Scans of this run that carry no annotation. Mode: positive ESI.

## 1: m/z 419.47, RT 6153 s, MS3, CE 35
117.4107 ... 21
211.9097 ... 20
263.3268 ... 68
275.2694 ... 49
291.0848 ... 38
293.3307 ... 100
347.2723 ... 20
349.6700 ... 20
364.7786 ... 76

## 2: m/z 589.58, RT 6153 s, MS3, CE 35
207.2757 ... 22
277.4442 ... 100
294.1954 ... 21
295.1005 ... 17
302.1885 ... 25
323.3500 ... 93
361.2110 ... 65
363.1811 ... 99
533.8168 ... 68

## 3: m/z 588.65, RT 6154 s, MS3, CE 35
293.3729 ... 8
295.3382 ... 100
323.4694 ... 29
333.3771 ... 8
334.4898 ... 40
361.0214 ... 33
362.3593 ... 23
363.5919 ... 14
405.8952 ... 33
468.1714 ... 13
533.5662 ... 62

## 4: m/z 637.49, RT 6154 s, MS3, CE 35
381.3253 ... 78
383.5701 ... 11
409.5213 ... 86
549.8284 ... 100

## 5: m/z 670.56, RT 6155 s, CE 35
355.4232 ... 13
383.3396 ... 28
397.3954 ... 73
410.9036 ... 2
425.3568 ... 13
465.5236 ... 3
537.6512 ... 6
565.5605 ... 100
652.4219 ... 12
653.0680 ... 33

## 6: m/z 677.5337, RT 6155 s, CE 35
293.2889 ... 17
294.2391 ... 6
295.2911 ... 17
322.3708 ... 6
323.2763 ... 9
377.3514 ... 4
405.3458 ... 5
419.4152 ... 16
420.4152 ... 21
421.4442 ... 35
448.8538 ... 7
449.5333 ... 16
560.6956 ... 5
561.6152 ... 11
587.5636 ... 6
588.6323 ... 51
589.5931 ... 100
659.8872 ... 3

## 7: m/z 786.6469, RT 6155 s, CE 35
355.3466 ... 47
381.3806 ... 46
383.3531 ... 56
384.2293 ... 17
397.3198 ... 21
398.4173 ... 26
409.3887 ... 4
411.4907 ... 7
426.4217 ... 6
467.5530 ... 6
521.5610 ... 7
549.5666 ... 63
565.7300 ... 12
566.6275 ... 41
567.6821 ... 28
583.4443 ... 7
637.4838 ... 100
654.5507 ... 13

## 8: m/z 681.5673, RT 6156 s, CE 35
383.2698 ... 37
425.3130 ... 28
439.3879 ... 54
465.1149 ... 25
522.5750 ... 27
523.3963 ... 26
548.6935 ... 25
562.4050 ... 56
564.8648 ... 24
565.5391 ... 78
567.4797 ... 36
576.4324 ... 26
590.3844 ... 28
591.5327 ... 43
592.4720 ... 100
649.6760 ... 48
663.7286 ... 47
664.6033 ... 33

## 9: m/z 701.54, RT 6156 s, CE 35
291.3130 ... 4
293.3026 ... 34
321.3425 ... 6
355.2062 ... 5
383.3737 ... 8
384.4425 ... 4
409.3908 ... 6
419.4501 ... 40
447.3959 ... 4
473.4507 ... 27
529.4901 ... 4
549.5052 ... 9
557.5494 ... 6
585.6196 ... 38
591.5519 ... 4
613.5956 ... 100
637.5347 ... 7
683.0615 ... 6

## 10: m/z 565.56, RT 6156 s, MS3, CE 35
169.0070 ... 11
179.1693 ... 10
189.0832 ... 6
193.1916 ... 8
217.2035 ... 18
225.2847 ... 8
235.2599 ... 24
245.2257 ... 21
253.2473 ... 100
263.3470 ... 23
271.1106 ... 9
321.3436 ... 2
453.3642 ... 3

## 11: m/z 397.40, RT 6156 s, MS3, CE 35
120.9544 ... 2
127.0320 ... 4
133.3006 ... 8
136.7894 ... 4
144.7690 ... 7
146.8234 ... 5
150.8890 ... 4
165.1449 ... 6
178.9956 ... 4
188.9881 ... 8
207.5195 ... 9
217.2208 ... 40
225.2438 ... 5
235.2088 ... 53
245.2619 ... 11
253.2087 ... 100
270.9526 ... 39

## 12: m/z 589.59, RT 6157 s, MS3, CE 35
189.1132 ... 19
265.2186 ... 11
277.5728 ... 54
295.3946 ... 7
305.0222 ... 27
323.4164 ... 100
334.1336 ... 12
335.4829 ... 24
363.7095 ... 18
533.7197 ... 16

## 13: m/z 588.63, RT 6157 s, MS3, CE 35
264.3373 ... 52
293.2378 ... 72
294.4186 ... 16
295.1177 ... 59
305.0286 ... 52
323.5091 ... 46
333.8758 ... 23
335.1694 ... 100
360.3413 ... 17
361.1528 ... 18
532.5377 ... 92
533.5389 ... 43

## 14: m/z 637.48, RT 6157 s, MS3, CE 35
289.1653 ... 20
355.3487 ... 100
381.2549 ... 54
383.4051 ... 41
409.5079 ... 44
505.7518 ... 18
506.7963 ... 27
549.4814 ... 90

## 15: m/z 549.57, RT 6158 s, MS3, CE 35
237.0870 ... 100
239.0809 ... 85
475.3566 ... 43

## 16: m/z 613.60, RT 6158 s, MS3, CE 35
285.5439 ... 14
293.2266 ... 15
333.3365 ... 100
361.4718 ... 9
557.6384 ... 12

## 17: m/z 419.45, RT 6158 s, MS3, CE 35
275.3034 ... 38
293.3867 ... 100
333.2956 ... 12
349.5688 ... 13
403.0718 ... 18

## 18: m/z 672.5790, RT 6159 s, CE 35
356.2498 ... 10
384.4485 ... 24
385.4264 ... 16
397.4589 ... 35
398.3212 ... 56
399.3620 ... 15
426.5211 ... 8
458.8781 ... 8
459.5204 ... 9
538.6565 ... 11
565.5885 ... 17
566.5615 ... 100
567.5854 ... 68
623.4036 ... 8
637.2003 ... 9
653.4881 ... 26
654.3045 ... 55
655.1334 ... 81

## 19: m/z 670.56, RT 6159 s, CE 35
355.3724 ... 14
383.3406 ... 29
397.3254 ... 65
425.4513 ... 8
465.5207 ... 4
493.5517 ... 4
537.5867 ... 8
565.5192 ... 100
593.5294 ... 2
652.3501 ... 7
653.0550 ... 34

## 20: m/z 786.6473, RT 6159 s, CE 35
240.7939 ... 8
355.3205 ... 43
356.2224 ... 12
381.3990 ... 45
383.4236 ... 91
397.3716 ... 21
398.3392 ... 34
426.3972 ... 13
502.2883 ... 7
521.7018 ... 8
538.0728 ... 10
549.5016 ... 100
558.2740 ... 8
565.6562 ... 27
566.6197 ... 56
567.5829 ... 27
637.5881 ... 78
655.1479 ... 16

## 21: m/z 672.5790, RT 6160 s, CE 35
273.1127 ... 14
383.3217 ... 59
384.3306 ... 11
399.7374 ... 12
400.4114 ... 10
409.3447 ... 13
411.3907 ... 12
417.1487 ... 11
445.2590 ... 31
459.3990 ... 7
540.9620 ... 6
557.4437 ... 100
565.5490 ... 15
567.8205 ... 16
568.7453 ... 13
585.5409 ... 34
655.5023 ... 36
656.2798 ... 33

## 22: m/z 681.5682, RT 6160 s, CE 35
295.1397 ... 29
383.4338 ... 63
422.7382 ... 20
438.4000 ... 30
453.5028 ... 27
495.6897 ... 34
509.6063 ... 31
522.3693 ... 19
534.8416 ... 28
564.1612 ... 24
565.6091 ... 100
591.8398 ... 44
592.6528 ... 42
594.9016 ... 24
614.6729 ... 35
649.6257 ... 19
663.0493 ... 68
663.7160 ... 79

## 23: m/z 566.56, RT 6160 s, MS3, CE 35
161.1781 ... 23
216.9502 ... 100
235.0469 ... 22
253.2959 ... 71
254.3848 ... 23
270.7707 ... 54
272.1668 ... 20
281.2188 ... 15
367.8858 ... 20

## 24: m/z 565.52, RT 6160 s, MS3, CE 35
161.0932 ... 2
174.9893 ... 2
178.9915 ... 4
197.3740 ... 2
207.1307 ... 4
217.3564 ... 11
234.9848 ... 21
235.5976 ... 15
245.1277 ... 15
253.1031 ... 100
263.3251 ... 12
271.1688 ... 25
281.0195 ... 7
313.1381 ... 3

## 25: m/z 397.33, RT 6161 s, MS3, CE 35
121.2710 ... 3
123.1867 ... 7
136.9601 ... 11
143.1778 ... 2
146.9506 ... 3
151.1729 ... 7
165.0761 ... 7
169.1385 ... 4
179.1921 ... 7
207.2699 ... 10
217.2303 ... 35
225.1705 ... 6
235.1223 ... 34
253.0902 ... 100
271.0715 ... 13

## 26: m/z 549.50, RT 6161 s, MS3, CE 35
191.4654 ... 37
200.9297 ... 34
293.3029 ... 47
303.4470 ... 100
514.3235 ... 31

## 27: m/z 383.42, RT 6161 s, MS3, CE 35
248.8224 ... 100

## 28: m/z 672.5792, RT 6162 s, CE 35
223.0123 ... 7
248.9599 ... 7
383.4594 ... 10
388.0413 ... 7
409.4658 ... 9
474.6680 ... 7
521.2950 ... 12
522.8054 ... 8
531.0275 ... 8
551.3268 ... 15
566.7226 ... 29
567.6884 ... 18
591.2253 ... 10
605.4165 ... 8
622.9537 ... 12
636.8980 ... 9
654.4609 ... 33
655.4142 ... 100

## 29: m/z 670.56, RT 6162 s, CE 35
383.3475 ... 40
397.3254 ... 72
411.2119 ... 3
425.4078 ... 10
465.5559 ... 4
493.3746 ... 6
537.5871 ... 7
565.5328 ... 100
593.6359 ... 4
651.1497 ... 3
652.4478 ... 11
653.0923 ... 34

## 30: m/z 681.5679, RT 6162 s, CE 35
446.2524 ... 28
451.8431 ... 32
471.3403 ... 27
495.5052 ... 38
537.3766 ... 40
546.4752 ... 39
563.5423 ... 65
591.4719 ... 98
592.5084 ... 100
593.6608 ... 25
607.4646 ... 83
610.6302 ... 25
620.1161 ... 39
623.9503 ... 26
645.6031 ... 35
662.3779 ... 29
663.3791 ... 50
664.0708 ... 43

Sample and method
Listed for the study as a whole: food metagenome, blank sample
MS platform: LTQ-FT (Thermo Fisher Scientific)
Run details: food: Cheese (Parmesan); organism: food metagenome
Title: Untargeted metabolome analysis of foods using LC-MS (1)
